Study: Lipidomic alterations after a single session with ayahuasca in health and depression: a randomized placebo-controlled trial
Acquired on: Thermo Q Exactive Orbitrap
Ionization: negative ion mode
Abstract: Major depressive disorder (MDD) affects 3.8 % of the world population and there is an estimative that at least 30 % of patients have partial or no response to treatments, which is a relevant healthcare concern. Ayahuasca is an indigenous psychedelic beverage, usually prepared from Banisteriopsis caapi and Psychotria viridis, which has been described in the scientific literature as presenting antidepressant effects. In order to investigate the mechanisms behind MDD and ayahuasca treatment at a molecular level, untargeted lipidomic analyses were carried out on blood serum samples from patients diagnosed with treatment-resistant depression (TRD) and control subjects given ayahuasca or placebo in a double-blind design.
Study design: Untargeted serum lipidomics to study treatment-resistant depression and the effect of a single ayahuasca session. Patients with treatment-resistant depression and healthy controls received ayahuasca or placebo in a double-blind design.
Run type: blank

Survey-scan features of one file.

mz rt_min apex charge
492.962 6.83 7.2e4 -
817.579 6.83 6.9e4 -
216.992 6.84 3.2e5 -
572.805 6.84 8.3e4 -
197.118 6.84 7.9e4 -
412.950 6.84 7.8e4 -
245.103 6.84 7.6e4 -
242.176 6.85 2.9e5 -
141.062 6.85 1.4e5 -
301.129 6.85 8.1e4 -
140.973 6.86 1.1e5 -
253.144 6.86 8.4e4 -
229.108 6.86 8.0e4 -
591.280 6.86 7.8e4 -
451.875 6.86 7.7e4 -
469.312 6.86 7.6e4 -
149.009 6.86 7.1e4 -
216.994 6.88 2.5e5 -
145.087 6.88 8.6e4 -
146.961 6.89 1.2e5 -
217.108 6.89 8.8e4 -
161.045 6.89 8.6e4 -
280.236 6.89 7.4e4 -
336.952 6.89 7.3e4 -
172.106 6.89 7.1e4 -
391.306 6.90 8.7e4 -
513.303 6.90 7.6e4 -
494.828 6.90 7.5e4 -
301.166 6.90 7.5e4 -
146.960 6.91 1.5e5 -
371.170 6.91 8.2e4 -
547.311 6.93 1.2e5 -
843.593 6.93 7.9e4 -
549.259 6.93 7.7e4 -
165.019 6.93 7.3e4 -
185.028 6.93 6.9e4 -
319.034 6.93 6.9e4 -
159.976 6.94 9.5e4 -
215.165 6.94 8.9e4 -
406.936 6.94 8.9e4 -
140.986 6.95 1.0e5 -
141.022 6.96 2.8e5 -
203.030 6.96 1.8e5 -
616.326 6.97 1.1e5 -
149.061 6.97 9.1e4 -
492.247 6.97 8.5e4 -
141.012 6.99 1.5e5 -
412.874 6.99 9.2e4 -
131.061 6.99 8.4e4 -
375.202 6.99 7.3e4 -
189.980 7.00 8.1e4 -
153.092 7.01 8.1e4 -
300.081 7.02 1.1e5 -
209.004 7.02 9.3e4 -
236.953 7.03 1.2e5 -
141.063 7.03 8.9e4 -
274.962 7.03 7.7e4 -
146.960 7.05 1.5e5 -
183.005 7.05 8.8e4 -
231.944 7.05 7.0e4 -
189.007 7.06 8.6e4 -
313.238 7.06 7.7e4 -
246.994 7.06 6.9e4 -
218.963 7.07 8.8e4 -
257.103 7.07 8.7e4 -
331.176 7.08 9.0e4 -
156.952 7.08 7.2e4 -
141.011 7.11 2.5e5 -
465.280 7.11 1.6e5 -
403.307 7.11 1.1e5 -
470.260 7.11 1.1e5 -
237.950 7.11 1.0e5 -
401.218 7.11 1.0e5 -
255.961 7.11 7.9e4 -
245.103 7.11 7.1e4 -
147.963 7.12 2.0e5 -
395.274 7.12 1.3e5 -
171.066 7.12 9.0e4 -
393.278 7.13 3.2e5 -
146.960 7.13 1.5e5 -
140.973 7.13 1.3e5 -
624.236 7.13 1.3e5 -
318.037 7.13 1.1e5 -
113.061 7.13 9.1e4 -
817.579 7.13 8.3e4 -
219.999 7.13 7.8e4 -
230.935 7.13 7.2e4 -
407.282 7.14 1.1e5 -
275.026 7.14 9.6e4 -
356.977 7.14 9.3e4 -
146.918 7.14 9.0e4 -
378.985 7.14 8.4e4 -
465.352 7.14 8.0e4 -
287.045 7.14 6.9e4 -
141.023 7.16 2.8e5 -
217.090 7.16 1.0e5 -
522.239 7.16 8.5e4 -
142.012 7.16 7.8e4 -
547.312 7.17 1.2e5 -
125.900 7.17 1.1e5 -
223.798 7.17 8.1e4 -
471.262 7.17 7.1e4 -
255.124 7.17 7.0e4 -
145.087 7.18 8.6e4 -
418.913 7.18 7.7e4 -
364.928 7.19 1.1e5 -
125.043 7.19 1.1e5 -
508.813 7.19 8.3e4 -
141.026 7.20 9.6e4 -
375.166 7.20 8.5e4 -
173.045 7.20 8.2e4 -
229.045 7.20 7.1e4 -
431.229 7.21 7.7e4 -
543.230 7.23 9.7e4 -
283.192 7.23 8.6e4 -
391.316 7.23 8.2e4 -
412.950 7.23 8.0e4 -
216.989 7.24 1.4e5 -
231.943 7.24 9.8e4 -
381.337 7.24 7.7e4 -
111.020 7.24 7.3e4 -
569.222 7.25 9.0e4 -
298.247 7.25 8.9e4 -
249.150 7.26 8.4e4 -
131.061 7.26 8.1e4 -
286.951 7.26 7.5e4 -
190.895 7.28 1.8e5 -
407.265 7.28 1.1e5 -
178.963 7.28 1.1e5 -
141.024 7.28 1.0e5 -
243.160 7.28 9.9e4 -
230.028 7.28 9.7e4 -
625.237 7.28 9.0e4 -
298.156 7.28 8.8e4 -
229.108 7.28 8.7e4 -
183.033 7.28 8.5e4 -
457.998 7.28 7.8e4 -
415.234 7.28 7.6e4 -
259.119 7.28 7.5e4 -
148.970 7.29 3.5e5 -
141.011 7.29 2.3e5 -
410.162 7.29 8.5e4 -
300.263 7.29 7.2e4 -
227.093 7.30 7.5e4 -
216.919 7.31 1.4e5 -
140.973 7.31 1.3e5 -
375.203 7.31 7.7e4 -
218.963 7.31 7.5e4 -
116.080 7.31 7.3e4 -
391.306 7.31 7.0e4 -
318.037 7.32 9.1e4 -
142.910 7.32 8.8e4 -
253.144 7.32 7.3e4 -
270.252 7.32 7.2e4 -
280.236 7.34 7.5e4 -
146.961 7.35 1.1e5 -
451.875 7.35 8.2e4 -
142.012 7.35 7.0e4 -
141.011 7.36 2.6e5 -
290.906 7.36 8.9e4 -
231.087 7.36 8.2e4 -
257.212 7.36 7.7e4 -
301.011 7.37 1.0e5 -
139.023 7.37 8.9e4 -
217.088 7.38 1.4e5 -
141.062 7.38 1.3e5 -
159.103 7.38 1.0e5 -
843.594 7.38 9.3e4 -
127.076 7.38 8.8e4 -
147.013 7.38 7.6e4 -
157.994 7.38 7.1e4 -
146.971 7.40 1.3e5 -
123.056 7.40 8.9e4 -
285.207 7.40 8.2e4 -
163.040 7.40 7.8e4 -
294.179 7.41 7.7e4 -
126.905 7.43 1.9e5 -
125.900 7.43 1.4e5 -
217.013 7.45 2.5e5 -
257.103 7.45 1.1e5 -
408.870 7.45 9.8e4 -
140.986 7.45 8.9e4 -
313.239 7.45 8.1e4 -
431.229 7.45 7.6e4 -
445.257 7.46 2.1e5 -
185.028 7.46 1.0e5 -
389.076 7.46 1.0e5 -
641.572 7.46 9.7e4 -
673.432 7.46 8.3e4 -
211.931 7.46 7.5e4 -
331.177 7.46 7.2e4 -
591.280 7.47 4.3e5 1
280.974 7.47 3.7e5 -
513.302 7.47 2.7e5 1
417.553 7.47 1.8e5 -
492.247 7.47 1.6e5 -
104.332 7.47 1.4e5 -
116.921 7.47 1.3e5 -
319.034 7.47 1.2e5 -
271.228 7.47 1.2e5 -
161.046 7.47 1.1e5 -
479.323 7.47 1.1e5 -
401.218 7.47 1.0e5 -
391.316 7.47 1.0e5 -
431.029 7.47 1.0e5 -
234.929 7.47 9.8e4 -
345.155 7.47 8.5e4 -
255.961 7.47 7.8e4 -
445.242 7.47 7.7e4 -
465.577 7.47 7.5e4 -
141.022 7.48 2.6e5 -
417.099 7.48 2.2e5 -
207.012 7.48 1.8e5 -
168.030 7.48 1.2e5 -
316.925 7.48 1.1e5 -
225.114 7.48 1.1e5 -
259.119 7.48 9.9e4 -
283.155 7.48 8.7e4 -
169.017 7.48 8.6e4 -
332.884 7.48 7.9e4 -
539.345 7.48 7.6e4 -
116.329 7.48 7.4e4 -
104.457 7.48 6.9e4 -
490.250 7.49 3.5e5 -
132.868 7.49 3.2e5 -
531.284 7.49 1.5e5 -
510.329 7.49 1.5e5 -
209.004 7.49 1.1e5 -
497.316 7.49 1.0e5 -
145.087 7.49 9.8e4 -
301.166 7.49 7.9e4 -
213.077 7.49 7.8e4 -
542.300 7.49 6.9e4 -
301.010 7.51 1.3e5 -
271.119 7.51 1.1e5 -
572.805 7.51 9.8e4 -
187.134 7.51 9.7e4 -
283.192 7.51 9.4e4 -
669.295 7.51 9.2e4 -
271.191 7.51 7.9e4 -
259.155 7.52 1.1e5 -
375.202 7.52 9.5e4 -
123.902 7.53 3.5e5 -
134.865 7.53 1.6e5 -
122.033 7.53 1.5e5 -
217.086 7.53 1.1e5 -
231.087 7.53 1.0e5 -
136.863 7.53 9.0e4 -
330.947 7.53 8.8e4 -
287.045 7.53 7.9e4 -
289.129 7.53 7.4e4 -
219.999 7.53 7.4e4 -
141.011 7.54 2.7e5 -
163.040 7.54 9.9e4 -
333.156 7.54 7.8e4 -
116.080 7.54 7.8e4 -
274.962 7.54 7.1e4 -
141.023 7.55 2.7e5 -
216.919 7.55 1.4e5 -
140.973 7.55 1.3e5 -
286.951 7.55 7.5e4 -
149.009 7.57 8.7e4 -
394.981 7.58 8.6e4 -
614.985 7.58 8.1e4 -
301.078 7.58 8.0e4 -
471.262 7.58 7.0e4 -
146.960 7.59 1.3e5 -
217.017 7.59 1.1e5 -
230.028 7.59 8.7e4 -
190.895 7.61 1.3e5 -
371.171 7.61 9.1e4 -
127.076 7.61 7.2e4 -
141.011 7.63 2.5e5 -
131.071 7.63 1.1e5 -
188.898 7.64 2.0e5 -
130.992 7.64 1.7e5 -
146.971 7.64 1.1e5 -
158.989 7.64 1.0e5 -
817.579 7.64 8.4e4 -
146.960 7.65 1.4e5 -
469.885 7.65 1.1e5 -
336.894 7.65 1.1e5 -
171.020 7.65 8.5e4 -
147.963 7.66 1.4e5 -
183.033 7.66 8.6e4 -
146.919 7.66 7.0e4 -
142.910 7.68 8.7e4 -
327.254 7.68 8.7e4 -
435.861 7.68 8.5e4 -
218.963 7.68 7.9e4 -
476.985 7.68 7.9e4 -
146.972 7.69 1.5e5 -
654.809 7.69 7.3e4 -
157.994 7.69 7.1e4 -
406.936 7.70 7.1e4 -
334.993 7.71 8.9e4 -
315.181 7.71 8.1e4 -
223.028 7.71 8.0e4 -
141.025 7.72 1.1e5 -
301.078 7.72 9.1e4 -
298.247 7.72 8.7e4 -
117.019 7.72 7.0e4 -
146.961 7.74 1.0e5 -
375.203 7.74 8.7e4 -
285.207 7.74 8.0e4 -
434.932 7.74 7.4e4 -
147.013 7.74 7.1e4 -
234.921 7.75 4.1e5 -
364.928 7.75 1.0e5 -
332.884 7.75 9.2e4 -
136.863 7.75 9.1e4 -
149.010 7.75 8.1e4 -
213.113 7.75 7.4e4 -
278.001 7.76 3.0e5 -
178.095 7.76 1.0e5 -
116.080 7.76 9.4e4 -
410.163 7.76 9.3e4 -
256.958 7.76 7.8e4 -
142.012 7.76 7.4e4 -
385.971 7.77 1.4e5 -
403.197 7.77 9.1e4 -
303.145 7.77 8.0e4 -
345.155 7.77 7.6e4 -
301.166 7.77 7.4e4 -
141.011 7.78 2.7e5 -
289.909 7.78 1.4e5 -
418.913 7.78 1.1e5 -
245.103 7.80 1.0e5 -
229.108 7.80 9.2e4 -
225.113 7.80 8.0e4 -
641.388 7.81 2.0e5 1
415.234 7.81 1.1e5 -
216.916 7.81 8.5e4 -
539.325 7.81 7.3e4 -
241.181 7.82 1.1e5 -
512.838 7.82 9.4e4 -
237.950 7.82 8.9e4 -
186.114 7.83 1.2e5 -
406.936 7.83 1.0e5 -
356.977 7.83 8.7e4 -
178.963 7.83 8.4e4 -
290.906 7.83 7.6e4 -
508.813 7.83 7.5e4 -
140.972 7.85 1.4e5 -
352.949 7.85 1.1e5 -
257.176 7.85 8.8e4 -
403.234 7.85 8.7e4 -
314.873 7.86 1.1e5 -
442.866 7.86 1.0e5 -
173.045 7.86 1.0e5 -
123.056 7.86 7.1e4 -
156.952 7.87 8.4e4 -
131.061 7.87 7.1e4 -
396.146 7.88 1.4e5 -
347.879 7.88 9.6e4 -
371.208 7.88 9.0e4 -
411.348 7.88 8.6e4 -
433.209 7.88 8.3e4 -
255.961 7.89 9.8e4 -
389.182 7.89 8.4e4 -
319.034 7.89 7.5e4 -
465.361 7.90 1.2e5 -
403.197 7.90 1.1e5 -
459.261 7.90 9.4e4 -
332.884 7.90 9.1e4 -
371.171 7.90 9.0e4 -
435.861 7.90 9.0e4 -
112.002 7.92 1.2e5 -
538.999 7.92 8.8e4 -
361.187 7.92 8.5e4 -
301.078 7.92 8.4e4 -
183.005 7.92 7.6e4 -
294.179 7.92 6.9e4 -
182.989 7.93 9.7e4 -
224.023 7.93 9.2e4 -
237.950 7.93 7.3e4 -
169.017 7.94 1.2e5 -
556.304 7.94 9.4e4 -
625.237 7.95 1.4e5 -
331.176 7.95 1.1e5 -
431.228 7.95 1.1e5 -
419.229 7.95 9.0e4 -
209.005 7.95 8.5e4 -
569.222 7.97 1.5e5 -
343.176 7.97 9.0e4 -
131.061 7.97 8.4e4 -
141.011 7.98 2.5e5 -
624.236 7.98 2.0e5 -
474.853 7.98 1.4e5 -
300.263 7.98 1.4e5 -
639.264 7.98 1.3e5 -
231.087 7.98 9.0e4 -
213.015 7.99 1.4e5 -
661.525 7.99 1.3e5 -
149.061 7.99 1.1e5 -
445.243 7.99 8.8e4 -
125.043 7.99 8.5e4 -
145.087 7.99 8.2e4 -
465.581 8.00 1.5e5 -
318.037 8.00 1.4e5 -
